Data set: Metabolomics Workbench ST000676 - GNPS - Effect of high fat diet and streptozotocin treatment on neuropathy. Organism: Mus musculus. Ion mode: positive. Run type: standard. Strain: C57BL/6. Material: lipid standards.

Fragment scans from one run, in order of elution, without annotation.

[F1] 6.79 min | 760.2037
intense [above 50% of base peak]: 760.1995
moderate [15-50%]: 355.0685 371.1004
faint [below 15%]: 184.0706 207.0360 223.0623 267.0022 281.0546 297.0829 341.0162 429.0666 429.0875 445.1222 447.0905 489.0662

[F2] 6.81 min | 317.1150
intense [above 50% of base peak]: 317.1174
faint [below 15%]: 89.1204 98.9746 256.9599 256.9732 257.1256 282.2473 300.2203 300.2619

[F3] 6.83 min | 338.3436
intense [above 50% of base peak]: 59.0634 338.3419
moderate [15-50%]: 60.0660 60.0831
faint [below 15%]: 55.0550 58.8873 59.0866 69.0713 69.0765 83.0871 135.1152 149.0280 149.1329 163.1509 205.0833 256.2614 277.9681 279.0905 279.1554 280.1054 296.2982 303.1536 303.3011 320.2340 321.3202

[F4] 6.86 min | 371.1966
intense [above 50% of base peak]: 59.0634 129.0526 259.1894
moderate [15-50%]: 147.0633 166.9448
faint [below 15%]: 101.0602 241.1699

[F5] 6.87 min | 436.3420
intense [above 50% of base peak]: 391.2944 436.3480
moderate [15-50%]: 149.0253 354.3702 377.1220 419.3142
faint [below 15%]: 167.0347

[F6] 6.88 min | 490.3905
intense [above 50% of base peak]: 100.1136
moderate [15-50%]: 455.3331
faint [below 15%]: 88.1094 399.2418

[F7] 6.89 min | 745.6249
intense [above 50% of base peak]: 745.6314
moderate [15-50%]: 184.0716
faint [below 15%]: 604.5343

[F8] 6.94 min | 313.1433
intense [above 50% of base peak]: 91.0551 149.0238
moderate [15-50%]: 205.0882 313.1458
faint [below 15%]: 59.0666 88.1143 181.0889 210.9298 215.1593 239.0725 257.2509 281.2507

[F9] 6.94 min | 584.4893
intense [above 50% of base peak]: 549.4552
faint [below 15%]: 57.0760 88.1130 181.0955 223.0990 279.1609 297.1683 465.3902 465.4161 493.4059 495.2924 507.3347 567.4687 567.4922

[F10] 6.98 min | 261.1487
intense [above 50% of base peak]: 98.9756
moderate [15-50%]: 140.0005 159.9951 201.0683 244.1376
faint [below 15%]: 219.1219

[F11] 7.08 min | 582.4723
intense [above 50% of base peak]: 463.3778 582.4760
moderate [15-50%]: 165.0891 211.0982 547.4727 547.4909
faint [below 15%]: 181.0559 182.0458 193.0877 193.1254 282.2780 294.1880 302.1503 303.1337 304.1495 311.2599 452.3350 453.3457 537.5312 547.4309 565.4511 574.5156

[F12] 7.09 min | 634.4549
intense [above 50% of base peak]: 574.5181 617.4315
moderate [15-50%]: 291.2234 574.4949 575.5276 576.5168
faint [below 15%]: 133.0822 165.0883 247.2024 575.4786 586.5219

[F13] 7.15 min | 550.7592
intense [above 50% of base peak]: 264.2732 534.5360
moderate [15-50%]: 534.4996
faint [below 15%]: 252.2628 252.2823 264.2575

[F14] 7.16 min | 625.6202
intense [above 50% of base peak]: 534.5196 625.6255
moderate [15-50%]: 74.0990 534.5397
faint [below 15%]: 252.2688 264.2754 552.5188 552.5437

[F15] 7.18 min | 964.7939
intense [above 50% of base peak]: 574.5178 964.7939
moderate [15-50%]: 413.2676
faint [below 15%]: 572.6887

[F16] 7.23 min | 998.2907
intense [above 50% of base peak]: 998.2925
moderate [15-50%]: 371.1011
faint [below 15%]: 221.0839 223.0632 266.9993 281.0512 297.0835 341.0178 355.0711 415.0367 429.0895 445.1208 503.1089 519.1386 593.1589 725.1616 741.1949 947.2216 963.2498

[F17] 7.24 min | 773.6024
intense [above 50% of base peak]: 762.6039
moderate [15-50%]: 184.0695 762.5689 773.6048
faint [below 15%]: 601.5074 601.5316 763.5983 763.6100

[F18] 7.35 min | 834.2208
intense [above 50% of base peak]: 834.2225
moderate [15-50%]: 355.0700 371.1013
faint [below 15%]: 207.0322 223.0641 267.0015 281.0509 297.0823 341.0155 429.0904 445.1188 447.0955 503.1116 519.1196 774.4690 831.5436

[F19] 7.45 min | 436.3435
intense [above 50% of base peak]: 149.0223 391.2823
moderate [15-50%]: 377.1271 419.3205
faint [below 15%]: 167.0354 261.0377 261.1426 377.1494 391.3269

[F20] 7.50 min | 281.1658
intense [above 50% of base peak]: 149.0212 150.0245 151.0271
moderate [15-50%]: 207.0894 281.1624
faint [below 15%]: 57.0723 65.0380 65.0477 94.0373 121.0225 121.0307 122.0328 123.0334 123.0429 205.0855 206.0912 206.1070

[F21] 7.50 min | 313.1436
intense [above 50% of base peak]: 91.0544 149.0228
moderate [15-50%]: 205.0873
faint [below 15%]: 65.0397 121.0362 162.1034 239.0686

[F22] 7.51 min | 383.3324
intense [above 50% of base peak]: 301.1393 383.3315

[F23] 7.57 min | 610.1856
intense [above 50% of base peak]: 610.1841
moderate [15-50%]: 355.0687
faint [below 15%]: 221.0829 221.0888 267.0039 281.0532 326.9623 400.9865 498.2653 575.4995

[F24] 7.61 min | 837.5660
intense [above 50% of base peak]: 175.1182 837.5657
faint [below 15%]: 173.0810 174.0944 174.1307 175.0336 175.0856 175.1455 663.4529 664.4641 717.4653 717.4879 721.4736 777.2206 777.4042 777.4410 779.5676 801.4322

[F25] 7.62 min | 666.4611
intense [above 50% of base peak]: 666.4625
moderate [15-50%]: 610.4000
faint [below 15%]: 385.1479 386.1430 440.2080 441.2106 442.2168 496.2649 497.2733 498.2772 552.3334 553.3331 554.3406 608.3833 608.3983 609.3949 664.3561

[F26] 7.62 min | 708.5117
intense [above 50% of base peak]: 663.4485 708.5133
moderate [15-50%]: 607.3912
faint [below 15%]: 383.1383 439.1997 495.2688 551.3284 706.2410

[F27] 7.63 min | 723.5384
intense [above 50% of base peak]: 663.4556
moderate [15-50%]: 607.3925
faint [below 15%]: 59.0620 439.2064 495.2655 551.3276 608.3949 664.4615

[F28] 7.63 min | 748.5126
intense [above 50% of base peak]: 86.0727
moderate [15-50%]: 688.4397

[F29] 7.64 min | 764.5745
intense [above 50% of base peak]: 764.5737
moderate [15-50%]: 663.4554
faint [below 15%]: 102.1282 184.0730 495.2688 551.3285 579.5347 607.3895 762.1158

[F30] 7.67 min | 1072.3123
intense [above 50% of base peak]: 1072.3101
faint [below 15%]: 221.0836 266.9999 281.0514 297.0818 341.0186 355.0710 371.1022 415.0359 429.0902 445.1214 503.1071 519.1423 577.1276 664.4628 799.1879 815.2181 1021.2426 1037.2740

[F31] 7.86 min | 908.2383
intense [above 50% of base peak]: 908.2429
faint [below 15%]: 223.0642 266.9951 281.0503 297.0825 299.0570 341.0198 355.0676 371.1016 429.0881 445.1197 503.0932 503.1146 519.1315 521.1160

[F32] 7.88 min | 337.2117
intense [above 50% of base peak]: 59.0628 337.2126
faint [below 15%]: 219.0677 279.0926

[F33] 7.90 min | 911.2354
intense [above 50% of base peak]: 911.2357
faint [below 15%]: 281.0468 298.0773 371.0948 372.0974 373.0932 447.1263 448.1237 848.9641 880.9700

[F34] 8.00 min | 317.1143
intense [above 50% of base peak]: 317.1162
moderate [15-50%]: 256.9613
faint [below 15%]: 128.9560 196.9515 197.0852 211.0009 298.9146 299.1770 300.2118

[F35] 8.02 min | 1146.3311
intense [above 50% of base peak]: 1146.3313
faint [below 15%]: 221.0842 266.9983 281.0502 297.0820 341.0179 355.0696 371.1018 415.0366 429.0890 445.1182 503.1088 519.1410 577.1257 651.1487 1095.2610 1111.2859

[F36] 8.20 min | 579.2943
intense [above 50% of base peak]: 301.1411
moderate [15-50%]: 579.2952

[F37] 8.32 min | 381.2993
intense [above 50% of base peak]: 102.1279
moderate [15-50%]: 103.1307
faint [below 15%]: 60.0829 103.0874 103.0949 128.9496 149.0200 205.0792 206.0826 260.9584 279.1589 320.9252 320.9479 339.9676

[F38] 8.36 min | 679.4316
intense [above 50% of base peak]: 511.2446 679.4359
moderate [15-50%]: 567.3013 623.3671
faint [below 15%]: 343.0506 399.1117 455.1733 455.1938 551.3269 581.5158 581.5391 662.4646 663.4426 663.4606

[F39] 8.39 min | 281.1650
intense [above 50% of base peak]: 149.0233 150.0266 151.0286
moderate [15-50%]: 207.0892 281.1652
faint [below 15%]: 65.0404 95.0389 121.0303 122.0316 123.0342 205.0833 206.0858

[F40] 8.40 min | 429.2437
intense [above 50% of base peak]: 88.1155
moderate [15-50%]: 59.0659 102.1257

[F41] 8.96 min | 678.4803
intense [above 50% of base peak]: 678.4808
moderate [15-50%]: 580.5379
faint [below 15%]: 89.0611 133.0840 247.1985 291.2373 579.5303 661.4547

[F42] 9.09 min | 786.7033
intense [above 50% of base peak]: 786.6940
moderate [15-50%]: 207.9998 579.5276
faint [below 15%]: 88.1131 208.0209 579.5555 601.5132 601.5296 685.4221 685.4384 699.4885 726.4909 769.7338 784.2159

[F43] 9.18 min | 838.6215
intense [above 50% of base peak]: 838.6260
moderate [15-50%]: 761.5056 773.5468 778.5913
faint [below 15%]: 419.2511 521.2680 680.6260 778.5404 791.5447 802.4177 821.5922

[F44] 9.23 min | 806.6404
intense [above 50% of base peak]: 702.5997
moderate [15-50%]: 343.2616
faint [below 15%]: 413.2527 414.2694 415.2784 416.2695 422.3187 443.0348 680.6074 681.5991 721.4669 743.4546 771.4606 789.7582

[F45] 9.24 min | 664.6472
intense [above 50% of base peak]: 664.6457
faint [below 15%]: 384.1438 439.2034 440.2085 495.2649 496.2700 551.3321 552.3325 607.3830 608.3943 646.6315

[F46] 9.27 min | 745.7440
intense [above 50% of base peak]: 88.1134
moderate [15-50%]: 88.0784 685.4350
faint [below 15%]: 641.6267 641.6482 667.4681 679.6112 680.5958 685.6166 685.6295 728.5311 743.3608

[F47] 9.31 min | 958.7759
intense [above 50% of base peak]: 680.6210 958.7728
moderate [15-50%]: 301.1412
faint [below 15%]: 607.3777 663.4425 680.4721 681.6281 898.5464

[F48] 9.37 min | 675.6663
intense [above 50% of base peak]: 640.6295
moderate [15-50%]: 675.6652
faint [below 15%]: 360.3515 658.6420

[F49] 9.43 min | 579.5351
intense [above 50% of base peak]: 301.1413
moderate [15-50%]: 579.5366

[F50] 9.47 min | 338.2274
intense [above 50% of base peak]: 59.0626 338.2256
moderate [15-50%]: 60.0834
faint [below 15%]: 57.0707 60.0656 69.0724 86.0992 87.0382 88.1160 97.1015 100.0750 114.0883 135.0844 149.0225 149.1331 205.0921 217.1414 255.1414 256.2711 257.1598 279.0919 279.1542 280.1032 299.0002 303.2951 321.1733 321.2520 321.3147

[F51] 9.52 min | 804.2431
intense [above 50% of base peak]: 355.0682 413.2648 499.6808 500.6884 804.2388
moderate [15-50%]: 281.0509 297.0831 371.1007 414.2711 445.1146 501.6940 611.8706 611.8962 744.4744
faint [below 15%]: 207.0293 223.0572 341.0214 429.0890 429.1170 498.6797 499.7064 503.1128 520.1345 612.9097 743.4841 744.4389 744.6391 785.6675
